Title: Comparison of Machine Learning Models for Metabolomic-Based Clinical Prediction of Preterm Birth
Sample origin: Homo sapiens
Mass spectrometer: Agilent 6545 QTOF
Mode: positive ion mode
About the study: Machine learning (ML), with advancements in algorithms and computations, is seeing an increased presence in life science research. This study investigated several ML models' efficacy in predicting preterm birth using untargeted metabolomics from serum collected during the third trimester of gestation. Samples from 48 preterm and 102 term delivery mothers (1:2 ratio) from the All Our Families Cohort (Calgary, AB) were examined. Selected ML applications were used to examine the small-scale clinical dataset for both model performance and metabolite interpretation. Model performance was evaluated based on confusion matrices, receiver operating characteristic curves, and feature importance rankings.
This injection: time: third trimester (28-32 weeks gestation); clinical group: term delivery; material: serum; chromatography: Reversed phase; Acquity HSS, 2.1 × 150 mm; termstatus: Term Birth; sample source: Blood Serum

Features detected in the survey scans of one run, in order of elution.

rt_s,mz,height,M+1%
275,358.209,2.3e3,22
275,294.691,1.9e3,47
275,617.345,1.6e3,-
275,421.203,1.4e3,-
275,613.361,1.0e3,-
275,196.097,1.0e3,-
276,239.125,4.6e3,12
276,257.135,3.9e3,-
276,520.330,2.2e3,24
276,586.357,1.5e3,69
276,597.849,8.9e2,82
276,255.120,5.5e3,14
276,273.130,2.1e3,-
276,199.131,8.4e2,-
277,347.166,4.5e3,16
277,402.234,3.7e3,19
277,616.342,1.0e3,-
277,369.150,9.4e2,-
277,117.549,1.8e3,-
277,227.089,1.6e3,-
277,239.070,1.1e3,-
277,104.043,9.2e2,-
277,777.447,8.9e2,-
277,123.080,8.6e2,-
277,128.107,2.2e3,-
277,331.209,1.5e3,-
277,481.276,1.4e3,-
277,98.975,9.8e2,-
277,931.544,9.6e2,-
277,695.393,7.9e2,-
278,664.376,1.9e3,-
278,58.065,1.1e3,-
278,145.050,9.9e2,-
278,193.083,3.5e3,-
278,124.036,3.4e3,-
278,145.101,1.7e3,-
278,149.095,1.6e3,-
278,150.089,1.5e3,-
278,842.476,1.0e3,51
278,239.088,2.6e3,-
